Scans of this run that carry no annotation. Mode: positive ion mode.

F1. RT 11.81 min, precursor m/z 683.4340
m/z (Th): 158.9632 226.9533 375.2003 407.2081 430.9157 495.2555 663.4578 681.4528 681.5579 683.4339
norm. int.: 16.9 10.9 8.5 8.3 10.2 7.9 8.1 10.8 9.1 100.0

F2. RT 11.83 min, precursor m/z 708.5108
m/z (Th): 158.9636 226.9504 439.2032 495.2624 496.2720 551.3282 607.3863 663.4523 664.4572 708.5118
norm. int.: 20.0 19.9 32.8 100.0 36.0 30.6 23.3 81.8 29.2 82.9

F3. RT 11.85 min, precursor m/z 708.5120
m/z (Th): 439.2013 440.2127 495.2662 496.2691 551.3286 552.3321 607.3913 663.4537 664.4586 708.5101
norm. int.: 24.2 15.8 100.0 41.7 53.5 21.6 17.8 63.0 52.7 83.4

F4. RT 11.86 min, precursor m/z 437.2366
m/z (Th): 162.9983 165.0143 184.8876 233.9744 308.9680 320.8609 373.1164 398.2527 435.2367 437.2373
norm. int.: 4.8 4.6 5.5 4.6 8.0 8.6 6.1 5.6 4.8 100.0

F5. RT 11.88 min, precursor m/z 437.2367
m/z (Th): 187.9629 232.9837 253.8861 304.9882 371.1566 372.1556 391.2785 434.2619 434.2938 437.2356
norm. int.: 4.9 6.9 5.1 5.9 11.3 5.1 4.6 6.3 7.7 100.0

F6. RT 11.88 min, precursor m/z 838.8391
m/z (Th): 173.0788 174.0858 226.9528 227.9532 362.9279 430.9184 566.8900 686.4362 702.8595 838.8516
norm. int.: 100.0 21.4 84.6 14.2 22.5 26.0 22.8 14.0 25.3 14.9

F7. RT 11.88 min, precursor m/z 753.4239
m/z (Th): 94.0654 419.2600 683.4607 685.4365 685.5223 686.4398 687.4404 688.4425 750.5055 753.4185
norm. int.: 12.6 6.8 6.3 100.0 6.5 34.6 18.6 8.9 6.3 10.2

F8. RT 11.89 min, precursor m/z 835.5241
m/z (Th): 173.0788 174.0837 175.1221 226.9531 430.9145 566.8867 634.8803 702.8591 770.8747 771.4858
norm. int.: 100.0 9.6 7.4 30.4 6.8 20.5 6.3 7.5 5.9 7.9

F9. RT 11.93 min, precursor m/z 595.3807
m/z (Th): 213.1199 217.1874 227.0605 243.2373 295.0885 331.3340 403.4665 492.8015 525.5490 526.5484
norm. int.: 67.4 59.3 61.6 94.2 75.6 69.8 68.6 63.9 100.0 86.0

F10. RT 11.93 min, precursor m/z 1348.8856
m/z (Th): 227.0635 244.0669 347.4250 363.1043 663.7807 681.1254 685.7786 686.7812 687.7828 829.1432
norm. int.: 7.9 6.5 6.3 8.5 11.9 6.2 100.0 43.3 17.8 7.1

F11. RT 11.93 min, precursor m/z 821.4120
m/z (Th): 95.0970 157.1634 227.0662 363.1043 433.4661 685.7804 686.7827 687.7892 817.9337 819.0359
norm. int.: 8.8 9.4 10.7 11.2 9.1 100.0 39.9 16.7 10.9 9.6

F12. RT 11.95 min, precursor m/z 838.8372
m/z (Th): 159.0070 173.1217 175.1630 176.1839 227.0078 295.0085 363.0157 431.0203 567.0327 703.0388
norm. int.: 10.3 100.0 10.2 12.9 39.1 9.6 12.7 17.2 14.1 17.8

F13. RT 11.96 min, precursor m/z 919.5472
m/z (Th): 227.0084 255.1853 257.1622 258.1693 259.1406 259.1775 259.2800 261.1978 262.1907 887.3243
norm. int.: 16.2 5.8 100.0 9.9 13.7 8.3 6.4 10.6 6.8 7.9

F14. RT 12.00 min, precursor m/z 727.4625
m/z (Th): 226.9502 685.4363 686.4377 687.4392 688.4373 725.5164 727.4601
norm. int.: 5.7 100.0 48.7 12.1 3.1 2.1 14.4

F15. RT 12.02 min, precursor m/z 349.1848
m/z (Th): 160.1296 207.9752 268.2946 311.1308 335.2559 347.1328 347.1800 347.2589 347.3483 349.1857
norm. int.: 5.4 5.1 6.5 5.8 5.5 5.7 11.1 6.3 5.7 100.0

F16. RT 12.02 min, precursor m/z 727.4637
m/z (Th): 158.9635 226.9522 661.4930 685.4357 686.4385 687.4438 688.4495 723.4438 725.4275 727.4623
norm. int.: 3.2 4.3 2.8 100.0 33.5 10.8 3.3 3.3 3.3 26.0

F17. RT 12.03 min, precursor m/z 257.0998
m/z (Th): 80.0663 160.9848 219.2132 223.1409 239.1479 243.0540 257.1004
norm. int.: 8.3 9.0 7.4 7.6 12.5 6.9 100.0

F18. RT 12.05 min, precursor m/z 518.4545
m/z (Th): 200.9547 226.9545 235.1269 243.9462 253.1411 415.1662 441.3028 503.5693 515.3504 518.4543
norm. int.: 16.6 33.5 14.5 21.2 15.4 15.7 14.8 16.6 28.6 100.0

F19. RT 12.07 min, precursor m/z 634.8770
m/z (Th): 158.9654 226.9519 228.9544 294.9388 353.2237 362.9276 430.9140 498.9026 569.3203 633.3518
norm. int.: 42.6 100.0 16.7 15.5 19.3 57.4 79.4 14.7 15.9 19.3

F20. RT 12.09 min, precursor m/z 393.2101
m/z (Th): 222.1223 226.9556 233.8287 247.1355 256.9647 305.1741 352.2018 359.2586 390.8018 393.2100
norm. int.: 5.4 10.8 6.4 5.1 5.5 6.4 6.2 7.6 6.8 100.0

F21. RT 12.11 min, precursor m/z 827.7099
m/z (Th): 158.9756 226.9515 333.1848 379.1141 430.9171 549.4855 551.5100 571.4731 825.5420 827.7044
norm. int.: 16.2 25.4 13.6 12.5 13.1 16.2 14.4 14.9 14.4 100.0

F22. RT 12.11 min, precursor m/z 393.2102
m/z (Th): 130.0690 149.0238 158.9623 168.0344 226.9515 227.1313 322.3577 390.2598 391.1920 393.2095
norm. int.: 3.8 4.1 7.5 4.7 5.7 4.7 5.1 4.6 11.9 100.0

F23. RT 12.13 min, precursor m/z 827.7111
m/z (Th): 226.9537 294.9368 401.9585 430.9088 466.5240 526.6208 549.4882 554.9028 759.4498 827.7036
norm. int.: 32.2 11.4 10.3 11.4 12.2 10.3 18.5 11.0 11.9 100.0

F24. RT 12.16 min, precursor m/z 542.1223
m/z (Th): 122.0987 158.9662 184.8916 247.2101 368.7428 473.3974 539.2788 539.3897 539.5945 542.1215
norm. int.: 19.6 12.0 12.5 13.8 14.0 12.5 16.0 11.8 14.7 100.0

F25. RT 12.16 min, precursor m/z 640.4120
m/z (Th): 226.9466 265.9633 282.3140 361.1633 365.1891 569.3218 587.3347 636.6628 637.4878 640.4086
norm. int.: 29.3 18.8 16.3 30.7 28.7 20.2 16.6 14.9 18.2 100.0

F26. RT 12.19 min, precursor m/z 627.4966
m/z (Th): 94.0702 226.9503 349.1976 351.2100 595.3492 607.3796 625.3841 625.4821 625.6254 627.4963
norm. int.: 22.5 26.9 53.8 90.5 22.5 24.1 29.2 54.2 24.1 100.0

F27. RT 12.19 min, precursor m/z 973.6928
m/z (Th): 158.9632 173.0816 226.9516 362.9252 430.9161 702.8616 770.8536 913.6686 971.6892 973.6913
norm. int.: 19.5 18.8 100.0 29.7 17.2 33.5 30.3 26.0 18.0 74.5

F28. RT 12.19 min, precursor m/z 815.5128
m/z (Th): 150.1278 171.1472 207.8542 226.9481 242.9305 362.9227 474.8663 552.8447 812.8905 815.5137
norm. int.: 26.8 13.5 11.4 23.6 11.2 13.7 11.7 11.4 14.2 100.0

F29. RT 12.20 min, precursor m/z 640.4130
m/z (Th): 261.1316 284.2703 399.9582 604.3179 637.3200 637.4828 638.4225 638.6223 638.6740 640.4060
norm. int.: 19.5 18.5 18.5 21.5 18.1 40.3 18.1 20.1 25.5 100.0

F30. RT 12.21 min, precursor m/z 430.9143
m/z (Th): 158.9622 226.9526 227.9562 311.2934 362.9272 374.2762 375.2164 428.7252 429.2796 429.3238
norm. int.: 20.2 100.0 12.0 14.6 16.3 7.8 9.0 8.4 18.5 28.0

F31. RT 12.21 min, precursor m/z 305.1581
m/z (Th): 142.0070 193.1575 223.9291 230.1182 235.1266 287.1939 303.1092 303.1883 305.1585
norm. int.: 3.4 3.1 4.5 3.4 4.4 4.0 5.5 3.5 100.0

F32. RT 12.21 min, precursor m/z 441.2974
m/z (Th): 199.0968 263.2006 287.1466 361.3094 381.2566 438.2427 438.3014 439.2165 439.2447 441.2983
norm. int.: 6.0 6.5 5.5 5.6 5.4 12.1 9.2 8.0 7.8 100.0

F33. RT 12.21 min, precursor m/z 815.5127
m/z (Th): 129.0565 129.9897 150.1241 218.9242 219.1068 226.9509 336.9228 537.2937 813.5658 815.5134
norm. int.: 13.4 11.0 15.6 11.0 11.2 19.7 15.6 11.0 14.0 100.0

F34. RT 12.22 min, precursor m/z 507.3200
m/z (Th): 211.1498 233.1094 254.2894 282.3188 371.1649 437.2411 441.2992 459.2113 492.5504 504.5159
norm. int.: 40.9 40.9 41.5 69.7 43.7 57.8 78.2 44.4 65.5 100.0

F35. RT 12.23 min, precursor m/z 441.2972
m/z (Th): 170.0918 239.7418 300.2979 310.3478 409.7772 438.2431 439.2363 439.2903 439.7773 441.2946
norm. int.: 5.6 6.8 5.4 5.1 6.3 8.3 7.8 7.3 5.3 100.0

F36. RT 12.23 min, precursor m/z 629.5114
m/z (Th): 223.0915 226.9544 289.1735 349.1989 351.2149 352.2218 626.4828 627.3763 627.4929 629.5128
norm. int.: 13.7 18.7 12.1 22.0 47.2 15.4 16.7 28.3 76.0 100.0

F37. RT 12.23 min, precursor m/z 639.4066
m/z (Th): 226.9497 282.3196 285.2744 303.1718 310.2847 499.3524 507.1431 553.3054 569.3169 639.4099
norm. int.: 9.6 6.7 7.7 8.4 7.2 7.1 8.5 6.8 9.5 100.0

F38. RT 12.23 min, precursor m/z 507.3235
m/z (Th): 233.1144 254.2854 368.9551 437.2324 438.2399 441.2928 442.2963 504.5122 505.3129 507.3250
norm. int.: 53.6 22.3 18.1 35.5 21.0 30.3 24.2 28.1 24.2 100.0

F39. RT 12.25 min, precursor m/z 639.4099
m/z (Th): 156.0807 231.1094 265.9651 282.3281 430.9135 436.9371 569.3125 573.4736 636.4872 639.4059
norm. int.: 10.5 11.4 11.0 11.0 11.0 12.4 27.1 10.3 14.2 100.0

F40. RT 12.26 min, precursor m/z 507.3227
m/z (Th): 140.0782 170.1048 233.1135 287.1465 391.2065 437.2308 441.3001 467.5308 505.5213 507.3241
norm. int.: 15.1 17.6 34.6 19.8 15.6 63.1 21.8 19.8 27.4 100.0

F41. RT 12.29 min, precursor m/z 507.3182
m/z (Th): 172.1194 366.4146 437.2345 438.2329 439.2404 441.2921 504.2958 504.5110 505.2764 507.3246
norm. int.: 19.5 21.0 62.1 27.9 21.7 23.5 22.8 22.4 24.6 100.0

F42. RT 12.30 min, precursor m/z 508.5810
m/z (Th): 226.9650 243.1217 254.2980 256.2629 335.2224 371.1698 441.2969 492.5437 506.5582 508.5795
norm. int.: 4.6 7.3 5.4 4.7 4.6 5.7 13.3 9.4 9.2 100.0

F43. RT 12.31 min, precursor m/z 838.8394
m/z (Th): 122.0944 150.1264 158.9649 226.9519 333.9701 362.9265 430.9118 566.8857 702.8635 771.4851
norm. int.: 14.4 11.6 33.2 100.0 16.2 19.3 15.0 49.7 32.0 20.6

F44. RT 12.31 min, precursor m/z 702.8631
m/z (Th): 122.0658 158.9619 226.9518 294.9399 362.9227 430.9133 498.8981 566.8989 699.4852 699.5182
norm. int.: 10.5 40.1 100.0 17.2 16.6 64.2 25.9 25.1 11.6 11.9

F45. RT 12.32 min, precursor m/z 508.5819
m/z (Th): 200.9521 205.1946 270.3229 295.6950 437.2401 441.2987 506.2439 506.5342 506.5642 508.5821
norm. int.: 2.5 2.5 2.5 2.6 3.9 6.6 2.7 3.7 5.5 100.0

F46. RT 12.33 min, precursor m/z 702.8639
m/z (Th): 158.9657 226.9507 294.9347 362.9272 430.9178 498.9082 566.8908 668.4679 700.7589 700.9358
norm. int.: 48.5 100.0 16.1 35.2 87.8 24.1 17.8 12.8 13.0 14.1

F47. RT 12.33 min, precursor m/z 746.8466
m/z (Th): 213.1387 226.9545 307.1906 338.1630 466.5372 473.1169 743.4361 744.4698 744.8377 746.8463
norm. int.: 11.2 28.7 10.8 13.0 24.1 10.8 13.9 18.1 11.6 100.0

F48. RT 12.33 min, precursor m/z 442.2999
m/z (Th): 166.0928 191.1027 231.0918 249.0918 282.3247 295.1785 373.1710 374.9339 435.2160 442.2983
norm. int.: 31.1 24.3 24.9 38.4 24.9 26.0 27.7 25.4 25.4 100.0

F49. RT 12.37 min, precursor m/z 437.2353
m/z (Th): 149.0188 158.9655 259.1219 284.8138 304.9758 353.2895 361.2294 371.1594 434.2967 437.2333
norm. int.: 5.0 5.0 5.0 7.8 5.2 4.8 5.2 6.5 4.6 100.0

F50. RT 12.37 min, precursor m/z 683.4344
m/z (Th): 150.1282 165.0473 226.9509 235.1341 355.1876 613.3382 681.3987 681.4451 681.4905 683.4308
norm. int.: 14.5 11.3 24.3 13.1 11.3 13.3 11.5 12.7 17.3 100.0

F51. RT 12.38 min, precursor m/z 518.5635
m/z (Th): 226.9510 237.1079 266.2829 268.2676 270.3192 485.3007 485.7918 503.3177 516.5054 518.5650
norm. int.: 24.9 26.1 21.7 22.9 34.5 21.7 21.3 30.1 30.9 100.0

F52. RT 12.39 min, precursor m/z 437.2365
m/z (Th): 214.2487 216.9233 232.9639 304.9777 352.2858 371.1616 371.2259 419.2937 434.2895 437.2338
norm. int.: 3.8 3.7 3.6 5.8 3.8 3.6 3.7 3.7 7.1 100.0

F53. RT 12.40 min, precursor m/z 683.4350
m/z (Th): 201.0750 226.9498 376.9575 430.9129 614.3325 680.4392 681.3798 681.4519 681.4908 683.4312
norm. int.: 5.7 15.2 5.9 8.7 7.8 5.6 5.9 11.1 8.5 100.0

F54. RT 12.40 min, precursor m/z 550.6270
m/z (Th): 130.1595 226.9537 282.3129 400.1119 465.2553 481.2549 508.5364 509.5393 548.5540 550.6220
norm. int.: 34.0 28.6 24.5 23.0 20.4 73.6 18.6 18.6 23.3 100.0

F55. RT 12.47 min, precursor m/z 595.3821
m/z (Th): 141.1681 226.9491 349.1923 463.2744 464.5148 525.2870 526.2875 538.5911 592.6422 595.3749
norm. int.: 10.3 31.0 9.3 9.1 9.5 10.8 13.4 12.9 16.0 100.0

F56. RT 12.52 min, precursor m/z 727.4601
m/z (Th): 111.0464 181.1655 195.0959 226.9484 320.8603 362.9146 420.8867 511.2620 685.4404 727.4607
norm. int.: 10.3 12.1 11.5 21.8 10.3 18.3 11.9 12.1 16.7 100.0

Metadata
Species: Cyanobacteria
Acquired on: maXis
Preparation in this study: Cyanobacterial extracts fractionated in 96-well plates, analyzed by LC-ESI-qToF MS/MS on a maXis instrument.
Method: LC-ESI-qToF MS/MS, maXis
Study: Cyanobacteria
